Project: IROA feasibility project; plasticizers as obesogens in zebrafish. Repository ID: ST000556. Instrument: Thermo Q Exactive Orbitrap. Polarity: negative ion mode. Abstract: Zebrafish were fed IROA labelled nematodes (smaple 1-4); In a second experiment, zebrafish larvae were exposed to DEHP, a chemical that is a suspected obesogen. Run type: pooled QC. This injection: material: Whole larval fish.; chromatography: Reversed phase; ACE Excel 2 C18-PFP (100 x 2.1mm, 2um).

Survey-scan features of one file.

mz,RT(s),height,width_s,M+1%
419.024,56,1.0e5,4,-
92.007,56,9.0e4,17,-
171.077,56,8.0e4,3,-
782.228,56,7.9e4,3,21
147.030,56,6.4e4,1,-
151.007,57,4.2e5,4,-
766.260,57,3.4e5,2,36
905.381,57,4.1e5,2,38
190.018,57,1.8e5,5,-
117.019,57,1.2e5,6,-
927.361,57,9.3e4,2,40
87.008,57,4.7e5,6,-
542.183,57,1.4e5,3,20
613.293,57,3.1e5,2,30
703.293,57,1.1e5,2,36
774.403,57,7.0e4,1,-
367.209,57,6.5e4,2,-
474.170,58,2.4e5,3,23
196.074,58,3.1e5,3,10
501.195,58,1.2e5,2,21
564.165,58,7.7e4,3,-
112.040,58,2.4e5,6,-
193.035,58,8.2e4,6,-
280.140,58,7.3e4,3,-
178.880,58,3.9e5,5,-
173.093,58,2.9e5,4,-
219.080,58,2.3e5,2,12
155.046,58,1.9e5,3,-
180.878,58,1.8e5,4,-
89.075,59,1.4e5,1,-
102.019,59,1.4e5,3,-
196.028,59,1.0e5,3,-
425.041,59,6.8e4,3,11
88.899,59,1.3e5,2,-
280.104,59,7.3e4,2,-
96.960,59,1.2e5,9,-
287.835,59,7.6e4,2,-
89.009,60,1.3e5,5,-
264.830,60,9.8e4,2,-
256.990,60,1.6e5,3,8
89.075,60,1.3e5,1,-
187.022,60,1.2e5,3,-
88.967,60,1.1e5,2,-
201.027,60,1.3e5,3,-
115.015,60,1.3e5,3,-
201.135,60,1.2e5,3,7
158.020,60,1.1e5,2,-
291.022,60,9.5e4,2,-
351.995,60,9.1e4,5,-
100.988,60,7.4e4,4,-
118.051,61,7.5e4,3,-
144.030,61,5.1e5,4,6
188.093,61,3.5e5,3,-
126.019,61,2.0e5,4,7
102.956,61,1.3e5,11,-
178.064,61,6.7e4,3,-
239.077,61,1.6e5,3,9
160.025,62,1.8e5,5,-
228.959,62,1.7e5,12,-
178.984,62,1.2e5,12,-
134.994,62,8.4e4,16,-
146.939,62,7.4e4,6,-
353.010,62,4.2e5,8,-
312.942,62,1.7e5,11,-
172.940,62,1.1e5,11,-
180.973,62,6.4e4,10,-
336.007,62,4.7e5,7,19
115.004,62,3.6e5,4,6
218.946,62,1.7e5,10,5
242.943,62,7.7e4,5,-
186.965,62,7.1e4,12,-
163.061,63,1.6e5,5,-
244.992,63,1.4e5,3,6
190.928,63,8.8e4,6,-
227.114,63,7.5e4,2,9
262.935,63,1.5e5,11,-
354.013,63,7.1e4,7,-
88.899,63,1.0e5,3,-
198.936,63,6.5e4,5,-
124.991,64,3.9e5,3,2
164.927,64,1.1e5,10,-
89.010,64,1.6e5,5,-
146.961,64,1.4e5,11,-
146.946,64,9.0e4,11,-
156.975,65,3.7e5,11,-
370.006,65,2.7e5,5,-
149.046,65,8.6e4,3,-
173.056,65,2.0e5,4,-
84.990,65,1.1e5,11,-
139.051,65,9.0e4,2,-
176.038,65,6.8e4,3,-
371.002,65,1.3e5,5,-
163.025,66,1.7e5,3,8
367.010,66,1.7e5,5,-
196.072,66,1.5e5,2,6
157.025,66,1.3e5,3,12
290.020,66,1.0e5,4,-
390.988,66,9.4e4,4,-
173.009,66,7.6e4,3,-
168.981,66,7.2e4,4,-
114.019,66,6.8e4,7,-
480.984,66,6.4e4,4,-
368.009,66,1.7e5,5,-
160.842,66,1.5e5,5,-
162.839,66,1.4e5,5,-
317.102,66,8.9e4,4,19
152.986,66,7.9e4,3,-
125.018,66,6.7e4,2,-
246.030,66,4.3e5,4,-
262.001,66,8.3e4,5,-
252.046,66,6.9e4,4,-
128.980,66,6.8e4,12,-
160.061,66,1.9e5,3,9
148.954,66,8.8e4,6,-
132.995,66,1.4e5,4,-
204.980,66,8.2e4,8,-
100.988,66,8.2e4,5,-
118.014,66,7.2e4,15,-
163.007,67,1.3e5,2,-
193.017,67,1.4e5,2,5
231.012,67,9.9e4,3,-
187.022,68,2.0e5,3,4
89.010,68,1.2e5,2,-
115.015,68,1.0e5,3,-
215.016,68,1.0e5,2,-
130.051,68,6.8e4,2,-
306.926,68,4.4e5,11,-
112.999,68,2.7e5,3,-
225.044,68,1.8e5,2,8
216.929,68,7.8e4,10,-
155.010,69,2.5e5,3,5
111.020,69,1.3e5,2,-
159.004,69,1.3e5,2,-
418.904,69,8.0e4,10,-
88.899,69,9.5e4,2,-
218.982,69,2.7e5,1,-
235.039,69,1.8e5,2,-
232.902,69,6.8e4,12,-
146.983,70,3.3e5,8,-
89.076,70,9.3e4,1,-
306.961,70,1.3e5,1,-
169.061,70,1.7e5,2,-
232.939,70,8.9e4,1,-
158.046,70,8.7e4,2,-
202.005,70,8.6e4,7,-
203.104,70,2.6e5,1,-
224.023,70,2.6e5,3,-
161.009,70,9.2e4,3,-
74.024,70,2.4e5,3,-
217.011,70,2.2e5,5,-
175.025,70,2.2e5,2,-
163.025,70,1.4e5,1,-
132.973,70,1.2e5,1,-
188.056,70,6.9e4,1,-
202.041,71,4.8e5,5,-
228.049,71,3.6e5,3,-
125.001,71,2.4e5,4,-
278.125,71,1.7e5,1,-
208.983,71,1.6e5,3,-
88.999,71,4.8e5,1,-
90.992,71,4.6e5,5,-
145.014,71,3.6e5,5,-
221.030,71,7.7e4,3,-
150.012,71,7.1e4,4,-
115.040,71,6.6e4,2,-
115.021,71,1.5e5,5,-
146.046,71,6.8e4,2,-
323.007,71,1.4e5,3,-
173.009,71,1.7e5,1,-
375.021,71,1.3e5,4,-
203.014,71,1.6e5,3,-
269.025,71,1.2e5,7,-
85.004,72,5.6e5,61,-
306.997,72,2.7e5,6,-
232.975,72,2.0e5,3,-
96.969,72,5.1e5,6,-
147.030,72,2.0e5,5,-
187.001,72,2.1e5,4,-
313.052,72,2.0e5,5,-
264.965,72,1.5e5,2,-
180.059,72,1.5e5,2,-
313.004,72,1.5e5,4,-
350.952,72,1.3e5,2,-
343.994,72,6.9e4,11,-
115.003,72,3.8e5,4,-
245.028,72,2.5e5,2,-
100.987,72,2.2e5,4,-
132.030,72,1.3e5,4,-
244.992,73,4.6e5,4,-
101.024,73,1.5e5,2,-
289.017,73,8.6e4,2,-
129.017,73,5.5e5,6,-
72.992,73,3.7e5,49,-
135.030,73,3.2e5,4,-
128.035,73,2.9e5,1,-
144.030,73,2.2e5,3,-
105.019,73,2.5e5,3,-
159.030,73,7.5e4,4,-
203.043,73,7.0e4,6,-
278.125,73,4.9e5,1,-
